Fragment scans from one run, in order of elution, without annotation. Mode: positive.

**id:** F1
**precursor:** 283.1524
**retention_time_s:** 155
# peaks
* 165.095 <77>
* 167.047 <100>
* 170.056 <62>
* 185.097 <64>
* 206.085 <76>
* 220.134 <74>
* 225.117 <59>
* 233.075 <84>
* 251.083 <62>
* 265.148 <79>
END

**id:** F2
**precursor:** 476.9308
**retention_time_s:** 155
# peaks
* 134.047 <40>
* 171.110 <100>
* 185.793 <52>
* 217.086 <51>
* 221.085 <50>
* 225.177 <42>
* 245.133 <47>
* 292.174 <49>
* 439.089 <41>
* 439.244 <53>
END

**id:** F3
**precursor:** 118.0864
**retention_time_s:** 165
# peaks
* 116.977 <23>
* 118.085 <100>
END

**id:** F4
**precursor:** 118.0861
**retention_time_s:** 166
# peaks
* 116.967 <13>
* 117.057 <13>
* 117.964 <18>
* 118.085 <100>
END

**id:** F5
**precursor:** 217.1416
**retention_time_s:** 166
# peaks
* 97.100 <67>
* 111.076 <62>
* 113.063 <100>
* 152.075 <72>
* 169.111 <96>
* 178.923 <49>
* 188.125 <62>
* 191.048 <63>
* 193.029 <46>
* 217.143 <67>
END

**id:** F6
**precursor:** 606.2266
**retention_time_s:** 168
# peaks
* 186.072 <28>
* 190.957 <32>
* 374.928 <27>
* 393.115 <40>
* 397.134 <29>
* 448.979 <26>
* 450.970 <28>
* 478.118 <27>
* 553.206 <27>
* 606.223 <100>
END

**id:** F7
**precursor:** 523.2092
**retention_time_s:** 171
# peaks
* 117.091 <23>
* 199.066 <23>
* 220.065 <52>
* 238.077 <42>
* 239.088 <67>
* 293.139 <23>
* 307.110 <100>
* 308.114 <23>
* 345.025 <27>
* 520.322 <29>
END

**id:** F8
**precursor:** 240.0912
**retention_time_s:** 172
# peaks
* 99.041 <40>
* 125.094 <59>
* 165.100 <37>
* 195.028 <24>
* 196.123 <20>
* 217.104 <33>
* 218.965 <18>
* 238.214 <7>
* 240.094 <100>
END

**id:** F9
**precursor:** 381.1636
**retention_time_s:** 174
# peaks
* 98.066 <33>
* 219.109 <23>
* 291.695 <23>
* 319.161 <26>
* 327.123 <30>
* 328.134 <26>
* 345.150 <40>
* 365.162 <29>
* 379.228 <27>
* 381.164 <100>
END

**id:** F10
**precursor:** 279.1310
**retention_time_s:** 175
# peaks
* 143.104 <15>
* 148.929 <14>
* 151.052 <14>
* 153.035 <16>
* 169.056 <51>
* 189.206 <16>
* 205.099 <13>
* 219.171 <14>
* 233.121 <18>
* 279.134 <100>
END

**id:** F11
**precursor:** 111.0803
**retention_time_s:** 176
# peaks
* 96.008 <57>
* 99.013 <100>
* 99.095 <12>
* 111.079 <56>
END

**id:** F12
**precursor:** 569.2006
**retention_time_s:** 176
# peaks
* 205.048 <47>
* 249.110 <69>
* 255.010 <35>
* 267.125 <36>
* 288.080 <39>
* 315.118 <37>
* 323.148 <43>
* 369.081 <40>
* 535.181 <49>
* 569.196 <100>
END

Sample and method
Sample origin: Homo sapiens
Instrument: maXis
Study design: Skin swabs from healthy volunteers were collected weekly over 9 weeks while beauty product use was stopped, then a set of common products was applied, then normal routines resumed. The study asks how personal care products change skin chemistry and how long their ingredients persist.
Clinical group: healthy
Treatment: personal products resumed
Method: C18 positive ESI, maXis Q-TOF
Time: week 8
Material: skin swab, Armpit
Dataset: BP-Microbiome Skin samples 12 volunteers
